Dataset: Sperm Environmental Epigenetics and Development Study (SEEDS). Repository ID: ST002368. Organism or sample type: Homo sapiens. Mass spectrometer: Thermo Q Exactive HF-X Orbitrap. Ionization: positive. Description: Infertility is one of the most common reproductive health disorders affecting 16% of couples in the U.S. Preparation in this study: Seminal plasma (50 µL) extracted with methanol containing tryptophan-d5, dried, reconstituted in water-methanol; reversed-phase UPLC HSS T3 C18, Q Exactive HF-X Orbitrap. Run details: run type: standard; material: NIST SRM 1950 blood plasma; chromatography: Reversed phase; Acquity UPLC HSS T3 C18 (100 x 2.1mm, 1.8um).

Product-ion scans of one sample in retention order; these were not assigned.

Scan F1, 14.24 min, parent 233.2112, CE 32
|mz|INTENSITY|
|---|---|
|56.9651|5|
|84.9598|21|
|99.0808|10|
|100.9909|10|
|115.0067|3|
|127.0061|4|
|155.0379|28|
|171.0067|4|
|173.0486|79|
|175.0009|4|
|183.0351|5|
|186.9994|5|
|189.0172|7|
|191.0592|15|
|201.0446|100|
|205.0101|11|
|219.0263|21|
|219.0593|8|

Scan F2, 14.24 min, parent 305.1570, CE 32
|mz|INTENSITY|
|---|---|
|51.9405|5|
|67.9350|14|
|184.8630|5|
|201.8662|15|
|202.8734|41|
|203.8805|12|
|216.8901|6|
|217.8593|4|
|218.8684|55|
|219.8745|19|
|220.8839|64|
|221.8863|4|
|234.9007|11|
|242.9049|9|
|258.8432|4|
|276.8521|10|
|290.9637|15|
|305.1592|100|

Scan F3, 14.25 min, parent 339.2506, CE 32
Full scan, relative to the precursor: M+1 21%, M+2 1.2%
|mz|INTENSITY|
|---|---|
|339.0639|1|
|339.0889|1|
|339.2506|100|

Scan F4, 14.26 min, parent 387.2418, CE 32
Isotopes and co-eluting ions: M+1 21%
|mz|INTENSITY|
|---|---|
|307.1935|2|
|319.1940|10|
|337.2045|51|
|355.2156|100|
|373.2261|96|

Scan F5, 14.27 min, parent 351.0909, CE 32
|mz|INTENSITY|
|---|---|
|51.9400|3|
|84.9600|5|
|139.0158|5|
|201.8652|6|
|202.8728|24|
|203.8789|4|
|218.8680|29|
|220.8850|25|
|234.9034|3|
|258.8640|6|
|274.9808|8|
|281.0675|4|
|304.9417|26|
|319.2085|5|
|322.9573|34|
|336.9316|4|
|340.9598|4|
|351.0925|100|

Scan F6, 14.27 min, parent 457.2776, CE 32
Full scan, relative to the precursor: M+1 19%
|mz|INTENSITY|
|---|---|
|79.9168|1|
|80.9476|2|
|130.0066|1|
|203.8758|1|
|302.7627|1|
|412.8664|1|
|457.2776|100|

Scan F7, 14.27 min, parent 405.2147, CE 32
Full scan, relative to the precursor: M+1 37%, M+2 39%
|mz|INTENSITY|
|---|---|
|131.0012|8|
|158.9953|11|
|170.9964|12|
|173.0117|11|
|174.9916|10|
|185.0119|7|
|189.0062|20|
|201.0443|9|
|215.0583|6|
|230.0462|9|
|262.0362|11|
|285.2708|5|
|353.1602|5|
|371.1707|32|
|373.1868|100|
|389.1799|31|
|391.1979|71|
|405.2109|20|

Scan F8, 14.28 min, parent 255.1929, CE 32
|mz|INTENSITY|
|---|---|
|80.9477|14|
|84.9597|100|
|139.0734|15|
|164.9886|20|
|166.9452|12|
|168.9252|13|
|186.9364|13|
|190.9692|15|
|195.0003|28|
|196.9566|26|
|208.9781|45|
|213.0108|54|
|222.9936|58|
|226.9817|28|
|227.0257|13|
|231.0204|12|
|240.9375|13|
|241.0047|47|

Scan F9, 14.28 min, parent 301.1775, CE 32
|mz|INTENSITY|
|---|---|
|155.0369|18|
|171.0043|18|
|173.0470|36|
|175.0441|55|
|193.0530|40|
|245.0783|100|
|253.8649|15|
|254.8423|20|
|269.0273|21|
|272.8571|19|
|283.2455|38|

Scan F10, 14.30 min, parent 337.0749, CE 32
|mz|INTENSITY|
|---|---|
|67.9350|4|
|80.9472|4|
|181.0837|4|
|202.8742|20|
|208.8824|8|
|218.8682|41|
|219.8735|6|
|220.8829|23|
|230.8691|5|
|234.9032|5|
|258.8626|12|
|265.1895|4|
|279.0546|4|
|290.9610|11|
|308.8969|7|
|308.9702|11|
|322.9246|9|
|337.0738|100|

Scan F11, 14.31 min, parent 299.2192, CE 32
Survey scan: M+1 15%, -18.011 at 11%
|mz|INTENSITY|
|---|---|
|299.0551|2|
|299.1609|3|
|299.2195|100|

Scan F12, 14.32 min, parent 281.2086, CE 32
|mz|INTENSITY|
|---|---|
|57.0704|66|
|69.0703|35|
|80.9481|60|
|81.0700|50|
|83.0859|53|
|84.9604|50|
|95.0869|47|
|109.1018|39|
|149.0245|77|
|150.0271|62|
|151.0291|100|
|165.0917|39|
|180.8895|70|
|197.0125|35|
|208.8828|49|
|226.8953|38|
|238.8959|49|
|266.9580|34|

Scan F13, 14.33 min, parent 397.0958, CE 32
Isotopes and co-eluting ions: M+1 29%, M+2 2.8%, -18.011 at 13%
|mz|INTENSITY|
|---|---|
|91.0544|100|
|131.0379|10|
|149.0491|4|
|160.9924|3|
|165.0233|3|
|179.0027|4|
|197.0118|3|
|217.0544|3|
|235.0643|27|
|253.0746|37|
|261.0413|4|
|271.0849|6|
|279.0540|53|
|293.0708|5|
|297.0642|47|
|311.0829|4|
|313.0388|3|
|397.0954|30|

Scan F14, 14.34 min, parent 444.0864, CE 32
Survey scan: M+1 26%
|mz|INTENSITY|
|---|---|
|55.9348|10|
|72.9369|5|
|80.9487|5|
|91.0544|100|
|105.0335|25|
|110.0708|4|
|148.8538|4|
|165.9715|9|
|193.9682|4|
|195.9459|4|
|211.9767|5|
|221.9611|48|
|232.0185|6|
|235.1250|4|
|239.9731|22|
|266.9613|7|
|278.0227|40|
|296.0329|7|

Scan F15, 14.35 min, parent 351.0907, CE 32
|mz|INTENSITY|
|---|---|
|80.9481|4|
|84.9597|3|
|91.0547|4|
|201.8658|4|
|202.8737|24|
|203.8803|6|
|216.8896|3|
|218.8684|23|
|219.8758|3|
|220.8840|24|
|258.8600|6|
|274.9788|10|
|286.9377|4|
|304.9424|26|
|319.1512|11|
|322.9579|36|
|340.9640|6|
|351.0908|100|

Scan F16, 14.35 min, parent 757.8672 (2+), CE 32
|mz|INTENSITY|
|---|---|
|291.8064|12|
|397.9045|13|
|405.8745|16|
|435.9231|13|
|439.9143|37|
|453.9262|18|
|584.8971|18|
|594.8933|21|
|596.8988|34|
|597.8931|12|
|598.8896|100|
|599.8939|25|
|612.8959|24|
|743.8810|13|
|757.8613|65|
|771.8671|14|
|916.8454|35|
|917.8329|15|

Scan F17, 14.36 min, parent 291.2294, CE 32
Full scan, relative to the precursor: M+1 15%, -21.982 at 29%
|mz|INTENSITY|
|---|---|
|72.9373|28|
|84.9603|29|
|176.0849|18|
|201.8695|17|
|208.8868|23|
|218.8665|100|
|219.8739|27|
|220.8875|50|
|249.1883|44|
|259.1156|29|
|263.8285|20|
|276.9467|19|
|277.8390|16|

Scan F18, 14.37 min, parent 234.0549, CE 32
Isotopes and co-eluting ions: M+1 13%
|mz|INTENSITY|
|---|---|
|55.9347|25|
|56.9656|18|
|72.9372|36|
|84.9602|36|
|90.9477|31|
|102.9477|23|
|142.9789|22|
|145.0497|100|
|147.9820|16|
|156.0417|20|
|158.9736|18|
|165.9907|17|
|173.0477|22|
|174.0501|60|
|201.0443|15|
|202.0466|98|
|219.9738|16|
|220.0262|23|

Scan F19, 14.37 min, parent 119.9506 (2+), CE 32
|mz|INTENSITY|
|---|---|
|55.9346|7|
|57.9352|8|
|58.9429|16|
|71.9294|3|
|72.9372|6|
|74.9376|10|
|75.9451|9|
|88.9531|14|
|90.9481|3|
|91.9400|17|
|92.9480|13|
|93.9561|4|
|104.9483|100|
|105.9644|4|
|106.9638|70|
|108.9431|4|
|116.9482|4|
|122.9592|10|

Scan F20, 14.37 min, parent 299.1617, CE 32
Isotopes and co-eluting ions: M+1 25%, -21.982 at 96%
|mz|INTENSITY|
|---|---|
|84.9594|42|
|155.1416|44|
|255.8612|100|
|270.8144|64|
|272.8589|45|
|283.0497|82|
|285.0268|87|

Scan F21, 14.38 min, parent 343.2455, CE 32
|mz|INTENSITY|
|---|---|
|57.0701|3|
|231.0047|3|
|283.2632|36|
|284.2665|100|
|343.2449|49|

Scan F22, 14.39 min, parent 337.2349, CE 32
|mz|INTENSITY|
|---|---|
|190.8720|4|
|201.8631|5|
|202.8745|15|
|208.8809|7|
|218.8676|26|
|219.8683|5|
|220.8842|16|
|230.8660|5|
|234.8973|4|
|253.0718|4|
|258.8601|5|
|279.0492|5|
|290.9688|10|
|297.0624|5|
|308.8955|7|
|308.9651|8|
|322.9146|6|
|337.2301|100|

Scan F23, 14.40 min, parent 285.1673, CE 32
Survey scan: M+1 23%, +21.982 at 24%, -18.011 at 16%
|mz|INTENSITY|
|---|---|
|57.0702|2|
|72.9376|1|
|80.9480|2|
|81.0886|2|
|84.9601|6|
|95.0859|2|
|155.0318|37|
|155.0610|1|
|173.0422|38|
|187.0595|2|
|229.1050|27|
|238.8717|3|
|247.1151|2|
|256.8812|4|
|257.8814|1|
|258.8766|1|
|270.8940|1|
|285.1682|100|

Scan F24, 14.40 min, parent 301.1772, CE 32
|mz|INTENSITY|
|---|---|
|245.0784|100|

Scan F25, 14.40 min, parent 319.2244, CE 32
|mz|INTENSITY|
|---|---|
|51.9405|7|
|67.9352|8|
|80.9476|5|
|84.9376|9|
|91.0542|15|
|184.8620|5|
|201.8658|13|
|202.8733|55|
|203.8776|9|
|218.8684|53|
|219.8735|14|
|220.8842|75|
|221.8864|9|
|230.8668|8|
|234.8994|11|
|301.1420|14|
|304.9373|23|
|319.2234|100|

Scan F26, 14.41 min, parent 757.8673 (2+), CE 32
|mz|INTENSITY|
|---|---|
|291.8071|11|
|303.8079|11|
|374.7275|11|
|405.8786|15|
|435.9277|17|
|439.9139|39|
|453.9253|11|
|584.9109|16|
|594.8930|20|
|596.8989|32|
|598.8906|100|
|599.8970|23|
|612.9005|24|
|755.8703|14|
|757.8647|61|
|771.8644|14|
|916.8428|32|
|917.8383|17|

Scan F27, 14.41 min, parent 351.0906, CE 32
|mz|INTENSITY|
|---|---|
|62.0604|12|
|67.9355|4|
|80.9482|3|
|84.9377|4|
|202.8738|25|
|203.8800|5|
|218.8686|28|
|220.8828|23|
|258.8578|4|
|272.9819|4|
|274.9781|8|
|304.9432|23|
|307.2249|6|
|319.2275|3|
|322.9576|35|
|336.9356|4|
|340.9602|4|
|351.0909|100|

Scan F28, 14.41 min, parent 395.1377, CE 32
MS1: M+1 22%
|mz|INTENSITY|
|---|---|
|80.9476|4|
|84.9597|4|
|131.0379|14|
|160.9916|4|
|179.0026|8|
|197.0137|5|
|217.0549|5|
|235.0644|46|
|253.0745|53|
|261.0445|10|
|271.0876|6|
|279.0544|84|
|293.0716|6|
|297.0641|74|
|311.0814|6|
|335.2875|10|
|363.1111|100|
|381.1214|18|

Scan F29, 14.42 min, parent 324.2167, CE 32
|mz|INTENSITY|
|---|---|
|72.9370|30|
|80.9478|65|
|105.9074|25|
|190.8721|22|
|202.8734|92|
|207.8764|24|
|209.8859|46|
|218.8694|73|
|219.8699|51|
|220.8835|100|
|253.0730|37|
|279.0536|29|
|290.9594|56|
|296.9537|53|
|308.9704|37|
|309.9359|51|
|310.9706|24|
|314.9639|46|

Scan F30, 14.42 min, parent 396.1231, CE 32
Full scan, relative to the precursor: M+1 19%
|mz|INTENSITY|
|---|---|
|55.9346|25|
|80.9476|38|
|81.0707|25|
|105.0340|78|
|165.9718|47|
|211.9776|37|
|236.0679|47|
|249.0214|53|
|253.0751|22|
|254.0775|30|
|264.0446|27|
|267.0319|39|
|280.0569|58|
|297.0634|29|
|298.0678|51|
|307.2647|52|
|311.2132|43|
|364.1127|100|

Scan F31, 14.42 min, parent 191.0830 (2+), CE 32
|mz|INTENSITY|
|---|---|
|83.9298|8|
|95.0850|13|
|107.0855|11|
|109.1004|14|
|115.9660|10|
|121.1010|18|
|126.9262|84|
|127.9558|23|
|135.1171|34|
|144.9366|59|
|144.9590|8|
|145.9665|48|
|149.1316|10|
|158.9527|8|
|163.0279|9|
|163.9769|26|
|173.0485|7|
|191.0851|100|

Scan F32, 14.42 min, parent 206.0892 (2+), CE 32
|mz|INTENSITY|
|---|---|
|83.9299|12|
|84.9374|5|
|99.0799|4|
|101.9410|4|
|102.9483|8|
|116.0531|8|
|127.9561|47|
|141.9353|16|
|144.9589|14|
|145.9666|65|
|149.0233|6|
|150.0264|10|
|159.9460|39|
|159.9813|5|
|163.9772|22|
|173.9608|12|
|177.9566|75|
|191.9720|100|

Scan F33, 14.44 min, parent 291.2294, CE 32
|mz|INTENSITY|
|---|---|
|51.9403|8|
|72.9367|10|
|84.9376|9|
|84.9604|10|
|176.0823|13|
|201.8662|10|
|202.8729|16|
|203.8793|11|
|208.8839|13|
|218.8678|52|
|219.8740|12|
|220.8834|26|
|243.8364|7|
|249.1855|28|
|259.1147|14|
|262.8267|12|
|263.8290|7|
|291.2276|100|

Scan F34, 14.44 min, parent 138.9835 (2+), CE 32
|mz|INTENSITY|
|---|---|
|60.7982|82|
|67.0552|82|
|72.5834|83|
|113.2482|89|
|118.7270|100|
|163.6238|86|
|247.6095|92|

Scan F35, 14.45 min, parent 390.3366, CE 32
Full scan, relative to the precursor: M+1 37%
|mz|INTENSITY|
|---|---|
|91.0553|10|
|95.0856|7|
|99.0454|17|
|105.0708|7|
|119.0867|19|
|131.0861|10|
|149.0244|8|
|277.1033|9|
|331.2656|16|
|390.3421|100|

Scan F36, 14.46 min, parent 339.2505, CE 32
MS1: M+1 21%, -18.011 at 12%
|mz|INTENSITY|
|---|---|
|202.8745|8|
|203.8759|2|
|218.8691|7|
|220.8842|8|
|221.8848|2|
|291.6967|1|
|304.9408|6|
|307.1357|2|
|310.9300|8|
|311.9347|2|
|322.9511|8|
|325.1719|1|
|328.9461|3|
|339.2538|100|

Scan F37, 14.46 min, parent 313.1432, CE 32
|mz|INTENSITY|
|---|---|
|57.0703|5|
|80.9476|4|
|91.0543|100|
|95.0858|4|
|97.1009|3|
|109.1016|4|
|149.0235|50|
|202.8722|4|
|239.1345|4|
|265.0194|3|
|277.0948|3|
|278.9431|3|
|281.0512|12|
|283.0311|8|
|296.9529|8|
|297.0424|3|
|299.0616|62|
|299.2575|4|

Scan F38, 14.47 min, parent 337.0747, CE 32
|mz|INTENSITY|
|---|---|
|139.0732|5|
|190.8722|4|
|201.8652|7|
|202.8734|24|
|208.8833|9|
|218.8685|41|
|219.8721|8|
|220.8840|26|
|234.9025|5|
|242.9052|6|
|258.8637|10|
|276.8731|5|
|290.9625|14|
|308.9035|13|
|308.9700|14|
|320.9614|5|
|322.9194|7|
|337.0745|100|

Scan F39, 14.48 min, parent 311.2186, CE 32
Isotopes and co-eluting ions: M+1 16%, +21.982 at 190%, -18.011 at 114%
|mz|INTENSITY|
|---|---|
|52.0256|1|
|55.0549|2|
|69.0697|1|
|80.9484|3|
|84.9597|2|
|95.0858|2|
|118.9444|1|
|146.9751|1|
|207.1953|1|
|208.8839|2|
|218.8665|2|
|225.0448|4|
|241.0391|2|
|257.1854|2|
|275.1996|1|
|282.8463|1|
|300.3277|1|
|311.2193|100|

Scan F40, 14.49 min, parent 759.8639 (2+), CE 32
|mz|INTENSITY|
|---|---|
|291.8047|8|
|397.9076|8|
|405.8744|10|
|435.9212|10|
|437.9230|7|
|439.9161|42|
|440.9140|9|
|453.9252|10|
|538.8712|6|
|584.9055|11|
|596.8970|17|
|597.9052|9|
|598.8913|100|
|599.8912|27|
|600.8964|8|
|612.8828|9|
|757.8655|27|
|920.8340|10|

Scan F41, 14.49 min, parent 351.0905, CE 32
|mz|INTENSITY|
|---|---|
|67.9349|4|
|80.9482|4|
|84.9379|4|
|200.8579|3|
|201.8659|6|
|202.8737|28|
|203.8786|6|
|218.8680|30|
|220.8840|29|
|234.9000|3|
|258.8637|8|
|272.9813|3|
|274.9798|8|
|304.9449|26|
|319.2202|6|
|322.9557|35|
|336.9334|6|
|351.0906|100|

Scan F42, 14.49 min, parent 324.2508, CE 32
|mz|INTENSITY|
|---|---|
|80.9482|25|
|201.8658|11|
|202.8722|44|
|208.8814|11|
|209.8820|15|
|218.8672|40|
|219.8729|22|
|220.8846|49|
|221.8858|13|
|230.8731|10|
|242.9033|10|
|278.9390|17|
|290.9630|25|
|296.9544|40|
|308.9717|29|
|309.9358|22|
|314.9667|27|
|324.2546|100|

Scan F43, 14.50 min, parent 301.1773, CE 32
|mz|INTENSITY|
|---|---|
|67.0975|20|
|73.0022|17|
|84.9598|19|
|155.0384|29|
|173.0487|62|
|175.0444|100|
|193.0562|29|
|245.0784|42|
|255.1247|31|
|272.8562|31|

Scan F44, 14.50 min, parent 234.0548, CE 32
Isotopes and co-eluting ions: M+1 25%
|mz|INTENSITY|
|---|---|
|55.9345|27|
|71.9290|13|
|72.9371|38|
|80.9479|16|
|84.9601|25|
|90.9475|31|
|99.0434|13|
|132.9584|15|
|142.9789|16|
|145.0495|100|
|156.0393|16|
|158.9716|21|
|172.9899|14|
|173.0481|19|
|174.0506|57|
|202.0485|86|
|206.0256|14|
|220.0330|22|

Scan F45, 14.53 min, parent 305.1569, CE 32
|mz|INTENSITY|
|---|---|
|51.9405|7|
|67.9351|14|
|201.8658|17|
|202.8733|36|
|203.8799|10|
|216.8894|6|
|217.8614|5|
|218.8682|53|
|219.8743|17|
|220.8838|66|
|221.8875|6|
|230.8688|5|
|234.8977|10|
|242.9062|6|
|258.8448|4|
|276.8540|11|
|290.9628|19|
|305.1604|100|

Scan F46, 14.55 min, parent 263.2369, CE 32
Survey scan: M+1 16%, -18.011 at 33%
|mz|INTENSITY|
|---|---|
|57.0703|18|
|67.0541|28|
|81.0699|48|
|93.0701|21|
|95.0855|58|
|107.0854|27|
|109.1012|32|
|119.0862|21|
|121.1013|40|
|123.1165|22|
|133.1010|27|
|135.1171|30|
|147.1168|27|
|149.1329|17|
|161.1327|23|
|175.1486|18|
|208.8844|16|
|245.2271|100|

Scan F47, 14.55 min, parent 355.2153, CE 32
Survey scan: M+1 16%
|mz|INTENSITY|
|---|---|
|56.9650|1|
|61.9021|1|
|80.9474|2|
|199.0689|1|
|213.0794|1|
|260.0122|1|
|307.1962|2|
|319.1928|8|
|323.1526|1|
|323.2307|1|
|325.2065|2|
|337.2053|36|
|355.2158|100|

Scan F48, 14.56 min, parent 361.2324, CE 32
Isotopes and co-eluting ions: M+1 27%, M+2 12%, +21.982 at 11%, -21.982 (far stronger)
|mz|INTENSITY|
|---|---|
|91.0543|4|
|129.0182|15|
|157.0143|2|
|185.0807|10|
|308.3622|2|
|329.2049|2|
|347.1541|4|
|361.2334|100|

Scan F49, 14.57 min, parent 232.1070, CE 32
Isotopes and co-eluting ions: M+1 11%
|mz|INTENSITY|
|---|---|
|58.0236|1|
|84.9600|1|
|99.0438|1|
|100.1118|2|
|105.9614|1|
|136.9224|1|
|143.0703|10|
|155.0402|1|
|172.9442|1|
|173.0487|3|
|174.1277|1|
|201.0452|3|
|217.0353|1|
|217.0835|40|
|219.0278|1|
|232.1072|100|

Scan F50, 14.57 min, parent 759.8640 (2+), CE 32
|mz|INTENSITY|
|---|---|
|307.8042|7|
|397.9038|8|
|405.8741|12|
|435.9216|11|
|437.9177|7|
|439.9154|43|
|440.9215|7|
|453.9255|11|
|584.8959|12|
|596.8936|18|
|597.9008|7|
|598.8907|100|
|599.8918|33|
|600.8884|9|
|612.8972|9|
|757.8658|28|
|759.8628|9|
|920.8229|9|

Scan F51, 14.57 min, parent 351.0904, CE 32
|mz|INTENSITY|
|---|---|
|67.9351|5|
|80.9480|4|
|84.9376|5|
|201.8674|5|
|202.8732|25|
|203.8797|4|
|218.8687|28|
|219.8752|5|
|220.8853|27|
|230.8724|3|
|258.8641|5|
|274.9804|8|
|304.9419|29|
|319.2202|4|
|322.9567|36|
|336.9263|4|
|340.9656|3|
|351.0917|100|

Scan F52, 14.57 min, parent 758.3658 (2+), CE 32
|mz|INTENSITY|
|---|---|
|291.8046|10|
|405.8766|14|
|435.9239|12|
|437.9168|17|
|439.9162|39|
|453.9242|11|
|584.9000|13|
|594.8980|11|
|596.8986|47|
|597.8973|15|
|598.8912|100|
|599.8918|39|
|600.8876|10|
|612.8970|14|
|755.8625|14|
|916.8249|11|
|917.8563|16|
|918.8406|14|

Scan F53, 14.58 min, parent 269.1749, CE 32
|mz|INTENSITY|
|---|---|
|56.9650|7|
|71.9520|3|
|72.9593|2|
|80.9479|4|
|84.9599|4|
|108.9591|2|
|109.1013|2|
|163.1469|2|
|173.0489|3|
|175.0448|3|
|210.9356|8|
|222.9004|2|
|237.1141|31|
|255.0640|2|
|255.1268|100|
|255.1883|3|
|255.9704|3|

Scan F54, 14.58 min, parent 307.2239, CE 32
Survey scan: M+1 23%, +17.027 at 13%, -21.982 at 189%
|mz|INTENSITY|
|---|---|
|67.0544|32|
|80.9475|46|
|81.0698|46|
|84.9598|28|
|95.0855|37|
|102.9484|28|
|109.1018|29|
|202.8724|42|
|203.8730|26|
|204.8729|42|
|206.8893|28|
|218.8682|51|
|220.8803|100|
|222.8807|38|
|260.8445|25|
|275.2032|32|
|278.8490|60|
|279.1533|41|

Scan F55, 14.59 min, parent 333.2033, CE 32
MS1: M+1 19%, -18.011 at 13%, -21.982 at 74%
|mz|INTENSITY|
|---|---|
|80.9481|4|
|91.0547|3|
|109.1005|3|
|152.1524|2|
|202.8727|4|
|218.8678|15|
|220.8851|5|
|301.1442|5|
|333.2061|100|

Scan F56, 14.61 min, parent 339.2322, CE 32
|mz|INTENSITY|
|---|---|
|80.9479|23|
|202.8751|60|
|203.8834|14|
|218.8671|63|
|220.8836|82|
|221.8901|13|
|261.1013|13|
|277.8467|12|
|279.1165|17|
|283.1714|100|
|292.0674|19|
|292.9170|18|
|304.9438|48|
|310.9334|79|
|322.9571|71|
|323.9585|14|
|325.1728|12|
|328.9421|32|

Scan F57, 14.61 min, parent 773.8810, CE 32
|mz|INTENSITY|
|---|---|
|219.0793|32|
|291.8074|52|
|302.8047|41|
|320.9745|36|
|405.8752|42|
|439.9145|100|
|598.8925|95|

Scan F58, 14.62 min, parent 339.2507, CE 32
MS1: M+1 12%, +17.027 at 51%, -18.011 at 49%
|mz|INTENSITY|
|---|---|
|173.0128|3|
|202.8741|10|
|203.8776|3|
|218.8687|7|
|220.8826|12|
|221.8849|3|
|261.0999|4|
|279.1126|7|
|283.1683|4|
|292.0736|2|
|293.1328|3|
|304.9444|7|
|310.9335|13|
|311.9320|3|
|322.9518|11|
|323.9517|3|
|328.9442|5|
|339.2540|100|

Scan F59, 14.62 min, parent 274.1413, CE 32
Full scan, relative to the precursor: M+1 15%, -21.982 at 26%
|mz|INTENSITY|
|---|---|
|51.9404|19|
|67.9353|13|
|84.9597|42|
|145.9658|15|
|182.9408|100|
|183.9131|78|
|186.9346|26|
|200.9536|20|
|201.9218|32|
|202.8699|22|
|203.8774|27|
|218.8644|17|
|219.8697|50|
|220.8803|52|
|221.8856|55|
|227.9747|87|
|245.9851|26|
|256.1769|25|

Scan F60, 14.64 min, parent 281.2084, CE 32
|mz|INTENSITY|
|---|---|
|57.0703|54|
|80.9478|50|
|81.0699|71|
|83.0852|74|
|84.9599|59|
|93.0703|39|
|95.0852|74|
|97.1011|56|
|99.0623|100|
|109.1014|80|
|123.1163|42|
|165.0912|84|
|180.8884|86|
|208.8821|76|
|224.8773|44|
|226.8929|70|
|238.8943|65|
|240.9099|52|

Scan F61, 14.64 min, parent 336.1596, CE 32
|mz|INTENSITY|
|---|---|
|55.9348|41|
|72.9379|37|
|80.9481|19|
|90.9478|26|
|105.9342|22|
|202.8728|52|
|208.8831|21|
|218.8682|100|
|220.8839|66|
|258.8653|19|
|290.1170|59|
|290.9625|39|
|308.1314|31|
|308.8965|28|
|322.9231|22|

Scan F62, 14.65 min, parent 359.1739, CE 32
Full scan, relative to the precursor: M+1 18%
|mz|INTENSITY|
|---|---|
|56.9651|3|
|84.9598|7|
|112.9910|5|
|131.0022|4|
|239.1320|26|
|257.1422|100|
|269.2472|2|
|271.1566|6|
|275.0829|2|
|275.1525|40|
|289.1701|3|
|299.2806|2|
|313.1681|23|
|327.0890|13|

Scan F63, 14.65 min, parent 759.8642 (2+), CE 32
|mz|INTENSITY|
|---|---|
|291.8058|6|
|377.8830|6|
|397.9011|9|
|405.8743|11|
|435.9218|10|
|437.9170|6|
|439.9151|38|
|453.9276|10|
|584.9068|10|
|596.8956|17|
|597.8992|8|
|598.8904|100|
|599.8934|30|
|600.8933|7|
|612.8951|10|
|757.8673|25|
|759.8687|7|
|920.8460|10|

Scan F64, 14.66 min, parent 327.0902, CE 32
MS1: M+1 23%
|mz|INTENSITY|
|---|---|
|56.9647|4|
|80.9480|12|
|82.9451|5|
|84.9598|47|
|98.9842|100|
|174.9925|27|
|192.0096|10|
|210.0196|8|
|250.9979|5|
|271.0625|10|
|277.2181|6|
|289.0740|11|
|299.0909|7|
|302.8017|4|
|313.0792|4|
|313.2086|7|
|317.0978|7|
|327.0891|94|

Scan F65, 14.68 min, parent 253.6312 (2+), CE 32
|mz|INTENSITY|
|---|---|
|57.0705|20|
|69.0699|14|
|83.0852|13|
|84.9598|16|
|95.0854|20|
|98.9841|36|
|109.1009|13|
|129.5248|36|
|141.0545|34|
|148.5332|26|
|157.5382|24|
|163.0060|22|
|175.0062|21|
|184.0733|37|
|197.1170|100|
|240.0982|31|
|267.1648|14|
|285.1747|49|

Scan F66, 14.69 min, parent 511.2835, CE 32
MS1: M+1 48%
|mz|INTENSITY|
|---|---|
|80.9485|4|
|86.0978|2|
|104.1070|7|
|142.9386|100|
|184.0739|6|
|302.7730|3|
|322.3044|2|

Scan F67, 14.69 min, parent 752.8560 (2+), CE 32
|mz|INTENSITY|
|---|---|
|146.2444|8|
|165.5705|9|
|279.7999|14|
|297.8175|10|
|435.9300|11|
|439.9143|71|
|440.9207|16|
|453.9178|15|
|584.8958|19|
|596.8879|14|
|597.9064|12|
|598.8926|100|
|599.8801|33|
|711.8279|14|
|757.8696|18|
|814.7693|12|

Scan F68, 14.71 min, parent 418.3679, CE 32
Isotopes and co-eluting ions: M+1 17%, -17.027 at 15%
|mz|INTENSITY|
|---|---|
|55.9115|5|
|67.0546|13|
|69.0698|8|
|79.0543|9|
|81.0701|11|
|91.0538|13|
|93.0701|12|
|95.0852|14|
|105.0699|6|
|107.0864|7|
|109.1012|7|
|119.0851|10|
|121.1030|5|
|122.8744|5|
|133.1008|7|
|359.2940|44|
|418.3711|100|

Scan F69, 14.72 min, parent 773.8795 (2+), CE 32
|mz|INTENSITY|
|---|---|
|405.8747|12|
|435.9238|14|
|437.9184|13|
|439.9137|46|
|453.9243|14|
|584.9103|29|
|596.9030|24|
|597.8943|10|
|598.8915|100|
|599.8936|35|
|612.8901|17|
|743.8763|11|
|755.8584|10|
|757.8637|41|
|758.8574|17|
|771.8649|19|
|916.8455|33|
|917.8317|20|

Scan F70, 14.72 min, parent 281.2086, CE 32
|mz|INTENSITY|
|---|---|
|57.0704|58|
|69.0700|39|
|80.9477|55|
|81.0701|58|
|82.9455|31|
|83.0854|35|
|84.9599|50|
|95.0857|71|
|109.1019|46|
|165.0890|34|
|180.8880|100|
|208.8838|92|
|210.8842|36|
|219.0005|35|
|225.8874|41|
|226.8922|98|
|238.8902|45|
|245.2262|40|

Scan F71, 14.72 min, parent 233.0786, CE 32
|mz|INTENSITY|
|---|---|
|56.9652|7|
|84.9599|20|
|99.0803|11|
|100.9911|9|
|136.9225|4|
|154.9335|4|
|155.0381|30|
|172.9440|5|
|173.0487|80|
|183.0337|8|
|187.0022|4|
|189.0165|6|
|191.0591|17|
|201.0448|100|
|205.0105|11|
|219.0285|19|
|219.0610|7|
|233.0766|12|

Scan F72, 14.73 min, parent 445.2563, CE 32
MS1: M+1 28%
|mz|INTENSITY|
|---|---|
|80.9475|3|
|167.1044|2|
|171.0063|1|
|185.1149|6|
|189.0148|4|
|237.1272|1|
|301.1396|7|
|333.1315|10|
|413.2645|1|
|445.2542|100|

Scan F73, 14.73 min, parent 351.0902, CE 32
|mz|INTENSITY|
|---|---|
|201.8659|8|
|202.8729|37|
|203.8793|7|
|218.8692|41|
|219.8750|5|
|220.8839|35|
|230.8681|6|
|234.8991|6|
|258.8621|8|
|272.9781|5|
|274.9796|6|
|286.9294|5|
|304.9428|32|
|307.1991|5|
|319.2216|12|
|322.9561|49|
|336.9314|6|
|351.0900|100|

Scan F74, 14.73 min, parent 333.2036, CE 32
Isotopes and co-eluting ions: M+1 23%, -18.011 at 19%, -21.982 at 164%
|mz|INTENSITY|
|---|---|
|80.9477|7|
|84.9606|4|
|202.8741|6|
|218.8682|17|
|219.8763|4|
|220.8847|7|
|301.1430|37|
|315.1566|5|
|319.1522|6|
|333.2081|100|
